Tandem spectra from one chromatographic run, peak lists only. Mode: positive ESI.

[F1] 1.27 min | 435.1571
(133.0637, 33%),(149.0216, 68%),(159.0194, 24%),(195.0178, 17%),(219.0741, 17%),(249.1098, 16%),(279.0965, 20%),(291.1591, 15%),(371.1959, 100%),(435.1557, 38%)

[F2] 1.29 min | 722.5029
(385.2732, 9%),(465.2236, 8%),(482.3223, 18%),(488.2971, 9%),(507.2465, 48%),(526.2885, 19%),(526.3377, 7%),(530.3419, 7%),(566.3180, 100%),(722.5000, 21%)

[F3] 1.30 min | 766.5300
(385.2682, 8%),(465.2207, 11%),(482.3183, 13%),(488.3026, 8%),(507.2469, 49%),(526.2890, 19%),(526.3414, 6%),(566.3198, 100%),(722.5007, 37%),(766.5281, 45%)

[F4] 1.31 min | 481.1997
(147.1220, 5%),(256.2668, 5%),(274.2730, 100%),(306.2822, 10%),(337.2733, 87%),(342.2623, 13%),(478.2261, 8%),(478.2854, 38%),(478.3101, 58%),(481.1946, 40%)

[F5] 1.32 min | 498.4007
(133.0856, 3%),(184.0719, 38%),(274.2744, 10%),(337.2721, 14%),(476.3097, 6%),(478.2912, 10%),(478.3212, 3%),(481.1953, 8%),(494.3207, 100%),(498.3983, 8%)

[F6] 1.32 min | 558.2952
(184.0727, 19%),(274.2733, 7%),(337.2730, 9%),(476.3112, 6%),(478.2930, 11%),(481.1980, 10%),(494.3228, 78%),(498.3956, 8%),(499.2213, 14%),(558.2941, 100%)

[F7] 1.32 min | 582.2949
(184.0719, 8%),(337.2716, 7%),(478.2877, 5%),(481.1963, 7%),(494.3221, 56%),(498.3997, 4%),(499.2188, 18%),(523.2207, 6%),(558.2924, 100%),(582.2914, 34%)

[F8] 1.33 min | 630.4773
(494.3222, 54%),(499.2193, 23%),(523.2202, 12%),(531.2429, 23%),(558.2933, 100%),(582.2937, 53%),(586.4514, 26%),(590.3143, 53%),(590.4240, 29%),(630.4757, 43%)

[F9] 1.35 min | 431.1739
(135.1162, 4%),(144.1043, 5%),(424.3393, 100%),(424.3629, 11%),(431.1753, 24%)

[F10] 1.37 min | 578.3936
(184.0728, 33%),(502.3265, 4%),(520.3395, 87%),(526.3271, 9%),(544.3385, 100%),(578.3905, 8%)

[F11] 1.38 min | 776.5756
(133.0855, 4%),(184.0730, 12%),(502.3302, 6%),(520.3385, 100%),(526.3301, 3%),(544.3382, 34%),(578.3917, 9%),(591.3582, 11%),(776.5710, 91%)

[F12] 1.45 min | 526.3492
(179.0276, 2%),(327.1973, 2%),(337.2716, 4%),(343.2806, 2%),(354.2770, 1%),(385.2722, 11%),(423.2462, 4%),(467.2713, 39%),(508.2810, 5%),(526.3453, 100%)

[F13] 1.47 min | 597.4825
(59.0623, 5%),(337.2719, 4%),(385.2716, 9%),(423.2433, 4%),(467.2722, 39%),(508.2786, 6%),(526.2917, 35%),(526.3462, 100%),(526.4308, 5%),(597.4804, 16%)

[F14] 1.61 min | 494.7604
(142.0774, 18%),(157.0961, 27%),(172.1350, 17%),(173.1227, 23%),(184.0731, 22%),(214.1742, 13%),(375.1565, 22%),(375.1778, 28%),(375.2454, 67%),(375.3232, 100%)

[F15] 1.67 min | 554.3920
(184.0726, 27%),(478.3276, 4%),(496.3394, 100%),(517.3694, 4%),(522.3530, 9%),(528.3436, 5%),(534.2919, 15%),(546.3544, 69%),(554.3911, 8%)

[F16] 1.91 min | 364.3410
(133.0856, 6%),(151.0968, 100%),(319.2841, 22%),(319.3065, 6%),(336.3241, 12%),(364.3373, 6%)

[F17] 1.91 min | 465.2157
(119.0861, 9%),(151.0966, 33%),(220.1274, 5%),(223.1504, 6%),(235.1480, 18%),(319.2868, 10%),(319.3094, 4%),(331.1463, 11%),(409.3315, 5%),(426.3565, 100%)

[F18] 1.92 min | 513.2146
(151.0961, 20%),(220.1257, 14%),(235.1471, 28%),(319.2846, 20%),(331.1454, 15%),(336.3188, 14%),(426.3573, 100%),(457.1493, 33%),(465.2126, 11%),(513.2099, 14%)

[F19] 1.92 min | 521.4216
(235.1462, 5%),(313.2716, 6%),(319.2827, 4%),(331.1469, 5%),(426.3590, 27%),(457.1512, 19%),(459.2486, 48%),(513.2124, 4%),(518.3216, 100%),(521.4163, 5%)

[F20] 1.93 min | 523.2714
(104.1077, 7%),(125.0001, 5%),(184.0737, 100%),(185.0757, 10%),(339.2892, 5%),(504.3435, 25%),(505.3467, 12%),(523.2720, 3%)

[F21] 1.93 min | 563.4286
(339.2495, 3%),(339.2887, 4%),(485.2639, 57%),(522.3577, 8%),(523.3574, 19%),(524.3607, 11%),(544.3378, 100%),(563.4268, 13%)

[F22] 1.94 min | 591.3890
(133.0860, 5%),(177.1117, 5%),(371.2285, 39%),(544.3366, 7%),(553.4299, 4%),(570.4579, 100%),(591.3837, 15%)

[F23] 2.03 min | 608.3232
(473.2624, 19%),(492.2742, 3%),(532.3341, 39%),(548.2966, 3%),(575.4101, 100%),(608.3215, 36%)

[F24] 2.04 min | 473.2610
(59.0621, 52%),(374.3002, 100%),(473.2636, 39%)

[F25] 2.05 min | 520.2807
(124.9992, 4%),(184.0729, 72%),(327.2886, 5%),(492.3446, 17%),(503.2541, 6%),(510.3553, 100%)

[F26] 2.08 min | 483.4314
(89.0598, 26%),(133.0858, 54%),(134.0892, 17%),(177.1117, 18%),(283.1755, 100%),(284.1783, 98%),(335.2940, 18%),(352.3212, 42%),(353.1866, 31%),(466.3807, 50%)

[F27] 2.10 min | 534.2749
(321.0287, 5%),(377.0921, 14%),(397.2004, 5%),(411.1797, 6%),(433.1533, 86%),(475.2684, 8%),(511.3567, 56%),(531.2721, 100%),(531.3860, 62%),(534.2729, 52%)

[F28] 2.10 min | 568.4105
(321.0272, 8%),(377.0898, 19%),(433.1532, 100%),(475.2704, 12%),(510.3557, 30%),(511.3585, 29%),(531.2715, 50%),(531.3847, 31%),(534.2743, 51%),(534.3405, 28%)

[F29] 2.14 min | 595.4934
(321.0272, 6%),(377.0907, 16%),(433.1541, 11%),(489.2142, 18%),(553.2536, 100%),(569.2275, 35%),(569.4163, 6%)

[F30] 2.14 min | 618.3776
(88.1133, 45%),(321.0288, 2%),(377.0908, 6%),(433.1525, 5%),(489.2147, 7%),(553.2543, 43%),(569.2273, 16%),(569.4153, 3%),(618.3760, 100%)

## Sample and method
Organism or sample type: Homo sapiens
Sample: material: plasma
Study: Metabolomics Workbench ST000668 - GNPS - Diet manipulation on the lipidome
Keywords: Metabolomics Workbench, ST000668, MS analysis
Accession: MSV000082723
